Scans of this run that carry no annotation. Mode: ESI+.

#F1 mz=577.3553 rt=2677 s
69.0699 23
90.9771 73
95.1059 17
96.9127 15
132.9219 15
139.9361 14
180.9216 19
261.9924 19
272.8730 31
300.8713 18
320.7247 20
451.1208 17
487.3278 25
497.2801 79
505.3350 24
577.3517 999

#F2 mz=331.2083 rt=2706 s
67.0791 10
98.9845 168
176.9888 13
178.8660 20
240.8664 38
258.8769 221
259.8774 20
268.2631 131
269.2665 873
270.2696 124
284.8560 64
302.8666 264
303.8669 22
331.2086 999

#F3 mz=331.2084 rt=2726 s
67.0774 17
98.9845 151
176.9890 14
178.8661 15
240.8660 31
258.8769 217
259.8772 18
268.2631 123
269.2665 805
270.2694 107
284.8560 69
302.8665 259
303.8669 27
331.2086 999

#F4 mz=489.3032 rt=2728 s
90.9769 13
270.8759 16
272.8720 14
334.8027 22
336.8027 30
337.8025 8
338.7989 23
340.7964 21
360.7813 6
362.7808 36
364.7774 20
366.7766 29
409.2299 42
489.2999 999

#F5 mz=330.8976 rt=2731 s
98.9846 164
176.9889 13
178.8656 12
240.8661 29
257.8804 20
258.8770 178
268.2632 152
269.2666 999
270.2697 90
284.8561 57
301.8699 20
302.8668 202
303.8676 13

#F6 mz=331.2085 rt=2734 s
98.9845 166
176.9889 12
178.8663 18
222.8555 8
240.8664 38
258.8769 225
259.8778 21
268.2631 108
269.2665 763
270.2696 114
284.8558 72
302.8667 278
303.8672 27
331.2086 999

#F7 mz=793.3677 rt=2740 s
59.0499 224
85.0161 49
96.9389 58
120.9232 58
184.0742 61
272.9847 92
274.9799 125
308.8922 84
348.9905 131
350.9854 999
465.3718 208

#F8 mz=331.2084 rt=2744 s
98.9845 142
176.9891 9
178.8658 14
240.8666 37
258.8769 219
259.8771 20
268.2633 122
269.2666 815
270.2697 113
284.8561 69
302.8669 270
303.8672 25
331.2087 999

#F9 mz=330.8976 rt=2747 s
98.9845 158
176.9895 14
178.8660 12
240.8662 30
257.8805 20
258.8770 169
268.2632 150
269.2665 999
270.2696 95
284.8558 57
301.8705 21
302.8666 214
303.8688 14

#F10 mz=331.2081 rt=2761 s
98.9845 174
176.9891 15
178.8663 15
240.8660 43
258.8768 210
259.8776 19
268.2631 133
269.2665 842
270.2697 127
284.8560 74
302.8667 263
303.8677 23
331.2086 999

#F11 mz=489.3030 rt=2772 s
90.9767 17
208.8762 6
248.9046 6
270.8752 9
272.8728 16
334.8027 17
336.8016 43
338.8013 19
340.7974 22
360.7838 14
362.7820 34
363.7827 6
364.7765 18
366.7738 20
409.2279 48
410.2303 7
431.1768 6
489.3000 999

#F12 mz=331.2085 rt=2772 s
98.9845 177
174.9918 11
176.9891 13
178.8661 14
240.8664 36
258.8770 220
259.8774 14
268.2632 132
269.2665 845
270.2696 123
284.8559 66
302.8666 232
303.8675 23
331.2086 999

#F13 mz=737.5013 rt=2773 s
59.0499 31
90.9771 112
148.0379 21
205.1808 22
460.7945 26
514.0816 22
737.5021 999

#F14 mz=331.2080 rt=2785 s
67.0803 11
98.9845 152
176.9892 13
178.8659 20
222.8557 10
240.8663 41
258.8769 225
259.8773 17
268.2633 132
269.2665 842
270.2696 121
284.8563 69
302.8665 253
303.8683 21
331.2086 999

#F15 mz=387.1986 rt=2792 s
57.0706 71
59.0499 51
60.0816 65
90.9770 74
149.0232 278
191.0317 45
212.9521 227
247.0941 157
256.9419 178
263.0888 151
274.9527 999
275.9559 47
278.1125 52
287.1463 814
288.1494 55
299.1849 65
321.1416 65
387.1965 525

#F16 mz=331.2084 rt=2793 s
98.9845 152
174.9925 9
176.9381 9
176.9892 16
178.8660 15
240.8663 46
258.8770 208
259.8779 20
268.2632 135
269.2666 857
270.2697 133
284.8560 69
302.8667 253
303.8685 26
331.2087 999

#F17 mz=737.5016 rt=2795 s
59.0500 67
66.0466 16
90.9769 76
184.0735 31
298.6713 15
351.8140 19
435.8909 15
737.5018 999

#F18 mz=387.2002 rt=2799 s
57.0709 61
59.0501 60
69.0709 68
90.9774 55
149.0238 280
191.0322 46
212.9531 204
247.0949 174
256.9426 193
263.0893 171
274.9537 999
287.1474 802
292.9642 60
297.1666 54
299.1880 45
321.1423 60
372.7649 53
387.1982 496

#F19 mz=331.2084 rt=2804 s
98.9845 155
176.9893 15
178.8656 15
240.8661 37
258.8769 232
259.8779 19
268.2630 118
269.2665 855
270.2696 126
284.8557 75
302.8666 274
303.8670 28
331.2086 999

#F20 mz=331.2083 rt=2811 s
98.9845 158
176.9890 12
178.8649 13
240.8664 42
258.8771 201
259.8771 19
268.2634 121
269.2666 839
270.2697 113
284.8558 71
302.8668 242
303.8669 26
331.2087 999

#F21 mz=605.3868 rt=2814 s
59.0499 15
80.9484 15
90.9769 49
230.9171 14
362.7834 21
386.3803 13
475.8436 12
545.3715 14
605.3867 999

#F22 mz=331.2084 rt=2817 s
98.9845 149
176.9894 8
178.8660 14
222.8558 8
240.8662 37
258.8771 205
259.8772 22
268.2631 121
269.2667 804
270.2697 123
284.8564 70
302.8668 245
303.8667 24
331.2088 999

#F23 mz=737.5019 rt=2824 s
59.0499 40
67.0051 75
67.0091 92
74.9994 17
90.9771 75
95.0864 20
159.9865 18
184.0731 219
411.2634 19
660.2166 20
737.5032 999

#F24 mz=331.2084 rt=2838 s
98.9845 173
176.9896 11
178.8657 16
240.8660 45
258.8770 222
259.8766 22
268.2633 118
269.2666 802
270.2697 110
284.8558 70
302.8667 256
303.8674 31
331.2087 999

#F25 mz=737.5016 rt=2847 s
59.0501 16
76.0231 17
80.9484 23
90.9772 70
101.0602 22
120.9664 21
146.1632 19
165.9963 18
184.0738 72
242.9784 21
405.7545 19
478.5840 20
536.7831 20
613.2387 21
635.5175 19
737.5024 999

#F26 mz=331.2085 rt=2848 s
98.9846 154
176.9893 13
178.8662 16
240.8665 44
258.8770 229
259.8776 15
268.2634 120
269.2667 832
270.2697 120
284.8559 66
302.8669 261
303.8684 28
331.2088 999

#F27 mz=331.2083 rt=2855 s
67.0784 11
98.9845 139
172.9422 9
176.9897 13
178.8664 14
240.8659 34
258.8769 203
259.8770 16
268.2631 113
269.2665 853
270.2697 118
284.8562 55
302.8666 251
303.8676 26
331.2086 999

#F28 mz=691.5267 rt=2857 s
59.0499 39
61.0812 19
66.8806 206
90.9769 48
205.8052 21
209.1322 22
223.1498 19
277.2538 19
301.1397 20
435.2880 210
676.5001 90
691.5237 999

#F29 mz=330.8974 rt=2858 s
98.9845 162
176.9893 18
178.8663 13
240.8656 29
257.8807 17
258.8769 172
268.2632 152
269.2665 999
270.2696 87
284.8556 60
301.8702 20
302.8667 204
303.8669 16

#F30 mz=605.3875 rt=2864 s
59.0498 32
66.8809 128
90.9769 59
191.7748 14
238.8260 13
276.7854 14
545.6854 13
605.3876 999

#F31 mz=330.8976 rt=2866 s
98.9845 146
176.9890 14
178.8654 13
240.8658 34
257.8802 18
258.8767 177
259.8767 12
268.2631 143
269.2664 999
270.2697 86
284.8559 62
301.8701 22
302.8666 216
303.8672 13

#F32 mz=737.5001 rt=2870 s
59.0499 35
80.9482 23
90.9771 86
101.0919 17
184.0738 80
222.8991 19
362.7809 19
478.0023 21
737.5042 999

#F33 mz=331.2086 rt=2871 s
67.0720 16
98.9845 166
176.9888 11
178.8658 13
240.8663 40
258.8770 214
259.8773 21
268.2635 123
269.2666 855
270.2696 126
284.8558 65
302.8669 258
303.8672 25
331.2087 999

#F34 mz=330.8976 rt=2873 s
98.9845 159
176.9892 12
178.8656 11
240.8663 34
257.8799 19
258.8768 184
268.2633 147
269.2665 999
270.2695 97
284.8558 56
301.8688 24
302.8667 231

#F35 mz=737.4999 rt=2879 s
59.0498 36
66.8954 176
90.9769 88
184.0735 68
320.0842 20
325.9695 20
333.8233 17
340.3682 19
403.8471 19
713.3698 20
737.5034 999

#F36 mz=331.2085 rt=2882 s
98.9845 146
174.9918 11
176.9893 11
178.8661 10
240.8660 37
258.8769 223
259.8779 20
268.2632 140
269.2665 878
270.2694 118
284.8558 66
302.8667 250
303.8669 30
331.2086 999

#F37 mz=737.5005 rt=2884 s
54.0238 21
59.0498 26
85.0488 15
90.9772 78
184.0736 69
281.8322 22
433.0305 20
521.6170 23
737.5046 999

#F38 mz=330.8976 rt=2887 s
98.9846 153
176.9889 12
178.8656 14
240.8659 26
257.8797 21
258.8769 175
259.8781 11
268.2632 147
269.2666 999
270.2697 88
284.8560 67
301.8700 20
302.8667 216
303.8675 11

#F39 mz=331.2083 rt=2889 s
67.0670 17
98.9845 203
176.9890 22
178.8662 16
240.8660 38
258.8769 228
259.8773 19
268.2631 120
269.2665 859
270.2695 115
284.8557 70
302.8667 274
303.8673 28
331.2087 999

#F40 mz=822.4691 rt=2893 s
59.0498 106
90.9449 54
90.9769 140
184.0727 246
231.2106 74
254.2435 55
271.1189 62
312.1661 999
331.1629 63
342.1770 134
343.2811 69
352.4088 57
360.1878 331
420.2059 77
435.8980 66
566.3888 303

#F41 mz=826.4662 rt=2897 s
59.0500 117
86.0971 76
89.9395 66
90.9773 86
184.0737 350
248.2372 159
314.1634 391
315.1318 66
315.1655 409
316.1614 999
346.1727 150
364.1842 333
570.3869 306
582.3833 127
588.3986 90
599.4019 79
600.3963 161
673.0565 84

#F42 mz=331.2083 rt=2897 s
98.9845 159
174.9915 9
176.9888 13
178.8661 21
240.8658 42
258.8769 213
259.8765 23
268.2632 130
269.2664 862
270.2695 120
284.8558 76
302.8665 278
303.8673 29
331.2086 999

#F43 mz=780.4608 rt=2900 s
56.0502 48
184.0737 46
231.2109 88
248.2368 189
249.2414 44
314.1646 277
315.1653 325
316.1618 999
317.1683 45
328.1616 44
335.1565 93
344.1751 38
345.1768 85
346.1725 203
364.1824 173
382.1943 49
570.3865 280
600.3964 101

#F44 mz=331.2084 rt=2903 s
98.9845 172
176.9892 15
178.8664 12
240.8663 30
258.8770 202
259.8775 19
268.2634 136
269.2666 821
270.2697 112
284.8560 70
302.8668 229
303.8665 22
331.2087 999

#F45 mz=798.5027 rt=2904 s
59.0498 41
66.9944 158
66.9983 75
86.0971 62
90.9770 68
111.1515 31
146.9820 52
184.0732 426
200.9946 27
336.2198 324
354.2312 999
369.8036 34
372.2415 225
396.2420 811
397.2445 66
414.2537 35
615.4391 60
681.2424 35

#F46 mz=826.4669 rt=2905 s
90.9770 70
184.0736 191
231.2100 54
248.2378 120
314.1641 278
315.1664 282
316.1616 999
345.1731 49
346.1736 198
364.1819 257
382.1981 50
552.3806 44
569.3897 176
570.3902 396
581.3884 45
582.3860 65
599.4036 122
600.3953 166

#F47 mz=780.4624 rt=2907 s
56.0503 49
184.0735 123
231.2108 157
248.2383 194
314.1653 272
315.1649 340
316.1617 999
335.1566 98
344.1732 44
345.1757 94
346.1718 230
363.1888 47
364.1841 179
382.1933 45
569.3881 51
570.3869 267
582.3874 127
600.3965 166

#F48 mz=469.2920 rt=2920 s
57.0705 25
59.0499 62
71.0859 27
81.0703 26
89.0602 40
90.9769 46
101.0600 75
150.0652 27
151.0732 25
189.0152 25
329.1712 41
334.8065 35
343.2240 999
344.2274 109
360.7848 30
437.3042 80
441.2995 48
469.2948 986

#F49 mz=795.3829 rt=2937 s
90.9769 28
144.9194 20
184.0735 104
272.9818 88
274.9791 104
348.9887 162
350.9867 999
376.8447 22
422.8797 24
467.3851 137
516.5914 24

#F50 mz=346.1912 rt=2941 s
57.0707 45
69.0705 38
83.0861 48
95.0858 52
109.1011 39
212.8719 56
255.1565 93
266.2473 102
270.8768 44
272.8739 49
273.1670 55
274.8714 61
284.2581 999
285.2615 266
287.1453 68
338.8014 44
343.1631 48
346.1917 336

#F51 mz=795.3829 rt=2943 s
134.9007 19
168.0792 20
184.0736 108
200.9166 18
220.1656 18
272.9826 116
274.9798 179
282.1128 19
348.9882 165
349.9944 81
350.9865 999
467.3863 153
468.3905 30

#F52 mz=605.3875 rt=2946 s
59.0499 14
76.9637 10
90.9770 24
237.8395 11
356.3732 12
364.7761 14
605.3876 999

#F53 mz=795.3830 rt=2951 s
129.0141 33
181.7900 30
184.0731 74
272.9818 158
274.9781 144
348.9897 137
349.9941 61
350.9867 999
467.3822 135

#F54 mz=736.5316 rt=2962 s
59.0499 16
60.0816 9
62.9659 8
75.0666 10
86.0967 10
90.9772 47
164.0090 11
184.0735 409
203.0023 10
204.1174 9
294.7111 9
298.8040 9
349.1680 10
352.8936 9
406.8791 11
613.0473 9
736.5330 999

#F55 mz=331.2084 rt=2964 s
98.9846 145
174.9921 9
176.9887 12
178.8658 13
240.8667 40
258.8770 238
259.8779 19
268.2633 128
269.2666 832
270.2699 119
284.8557 77
302.8668 266
303.8673 27
331.2087 999

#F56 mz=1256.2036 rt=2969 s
517.8530 98
519.8506 342
520.8512 109
521.8490 439
522.8517 132
523.8464 242
572.6741 121
574.6682 150
613.7713 495
614.7731 345
615.7712 999
639.7524 345
640.7548 300
641.7490 954
642.7478 90
657.7582 171
658.7631 138
659.7601 406

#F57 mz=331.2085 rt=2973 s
98.9845 150
174.9918 11
176.9889 15
178.8662 16
222.8550 10
240.8663 33
258.8769 225
259.8764 16
268.2631 122
269.2665 792
270.2697 125
284.8557 76
302.8666 275
303.8680 24
331.2087 999

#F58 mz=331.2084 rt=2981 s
98.9845 156
176.9891 10
178.8660 13
240.8660 35
258.8770 200
259.8774 13
268.2630 126
269.2665 818
270.2695 117
284.8559 64
302.8666 257
303.8700 24
331.2086 999

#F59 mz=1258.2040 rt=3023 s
519.8522 188
520.8553 115
521.8489 539
522.8521 178
523.8478 456
524.8508 104
525.8472 201
574.6735 104
576.6696 147
615.7693 573
616.7720 458
617.7689 989
641.7498 482
642.7505 412
643.7480 999
659.7601 215
660.7621 175
661.7589 451

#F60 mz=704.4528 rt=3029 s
59.0498 148
60.0281 36
90.9771 212
113.1369 35
141.9934 37
166.0244 36
184.0737 231
276.1208 36
316.2138 63
348.1961 429
353.2675 85
392.1867 84
408.2534 496
409.2456 48
454.2605 358
478.8289 48
550.3968 53
704.4523 999

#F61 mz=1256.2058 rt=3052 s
519.8514 394
520.8533 115
521.8493 410
522.8506 141
523.8474 236
574.6708 153
600.6868 98
613.7723 383
614.7744 307
615.7708 999
616.7744 115
639.7517 324
640.7540 305
641.7494 945
642.7488 125
657.7606 144
658.7642 132
659.7604 453

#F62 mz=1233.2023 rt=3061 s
517.8517 168
521.8489 479
522.8498 160
523.8469 355
525.8432 150
576.6735 152
609.7778 307
615.7695 479
616.7729 445
617.7682 999
635.7579 229
641.7511 388
642.7504 384
643.7474 990
653.7693 167
659.7623 196
660.7637 215
661.7583 423

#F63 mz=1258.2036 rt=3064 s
519.8515 164
520.8575 105
521.8488 599
522.8495 209
523.8470 458
525.8456 147
574.6683 100
576.6698 158
615.7675 560
616.7720 459
617.7678 982
618.7703 96
641.7483 561
642.7498 399
643.7469 999
659.7579 223
660.7610 182
661.7583 461

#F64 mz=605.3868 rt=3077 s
80.9483 12
81.0706 10
86.0967 13
90.9769 38
95.0858 19
97.9144 11
135.1169 13
203.1907 13
224.2260 12
231.9141 10
605.3864 999

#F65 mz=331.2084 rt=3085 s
67.0641 19
98.9845 190
176.9889 17
178.8659 13
240.8663 31
258.8770 199
259.8768 17
268.2632 129
269.2666 861
270.2696 118
284.8560 72
302.8668 257
303.8682 21
331.2087 999

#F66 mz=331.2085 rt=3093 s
98.9845 137
176.9882 13
178.8659 16
240.8660 36
258.8769 204
259.8759 17
266.8448 8
268.2632 113
269.2665 781
270.2695 117
284.8557 67
302.8665 256
303.8672 25
331.2087 999

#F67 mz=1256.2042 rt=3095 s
444.7647 94
517.8534 95
519.8513 442
520.8541 116
521.8497 460
522.8502 130
523.8488 277
574.6721 169
600.6856 99
613.7706 460
614.7733 379
615.7700 999
639.7508 368
640.7524 375
641.7496 955
657.7640 165
658.7664 183
659.7608 523

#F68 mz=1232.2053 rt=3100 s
444.7652 133
519.8514 425
521.8503 384
522.8501 144
523.8460 257
574.6704 155
600.6848 96
613.7719 435
614.7744 297
615.7714 999
616.7736 130
639.7502 303
640.7539 345
641.7490 938
642.7487 111
657.7675 172
658.7633 160
659.7601 418

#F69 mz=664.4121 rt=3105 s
56.0503 76
148.0135 49
231.2101 105
248.2371 190
249.2414 61
262.2529 93
314.1660 143
315.1655 301
316.1620 999
317.1648 67
328.1615 91
345.1775 47
346.1725 167
364.1834 128
552.3771 53
570.3863 216
582.3880 57
600.4002 48

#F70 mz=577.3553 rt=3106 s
61.0842 12
90.9772 67
161.1896 14
175.0632 13
259.1077 16
272.8732 22
302.8654 15
305.3795 16
332.1057 18
334.8049 15
345.1885 21
429.2865 16
487.3279 22
497.2810 82
525.3199 15
577.3594 999

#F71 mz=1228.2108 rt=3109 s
440.7683 71
442.7683 61
515.8566 125
517.8534 290
518.8564 113
519.8517 458
570.6757 176
596.6923 103
609.7740 228
610.7783 148
611.7748 999
612.7733 73
635.7563 179
636.7518 116
637.7538 950
638.7524 59
653.7653 84
655.7649 521

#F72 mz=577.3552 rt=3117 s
57.0708 15
73.0471 16
90.9772 40
172.9704 19
187.0518 15
272.8742 22
452.0477 19
487.3240 25
497.2826 85
505.3382 31
515.0118 20
577.3616 999

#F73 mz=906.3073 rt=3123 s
315.1306 401
317.1266 301
319.1261 296
351.8754 238
451.1220 999
452.1274 361
453.1173 971
454.1216 406
455.1190 804
469.1329 475
471.1337 424
473.1290 421
606.0814 692
648.2218 240
648.7252 330
649.2236 371
758.2703 241
814.2944 333

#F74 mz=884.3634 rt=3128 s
167.9794 170
185.9898 108
253.9169 29
271.9269 136
293.9089 29
299.1947 64
411.1898 254
413.2070 87
433.1716 70
435.1877 69
460.1201 75
462.1336 87
476.2156 194
478.2311 25
585.4502 32
687.3935 76
730.4380 999
731.4385 208

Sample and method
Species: Bathymodiolus childressi
Instrument: Q Exactive
Study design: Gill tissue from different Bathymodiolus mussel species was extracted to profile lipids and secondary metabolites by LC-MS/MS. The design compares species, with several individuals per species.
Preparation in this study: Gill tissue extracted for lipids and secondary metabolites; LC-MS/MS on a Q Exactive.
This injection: material: gill tissue
Study: Bathymodiolus comp
Accession: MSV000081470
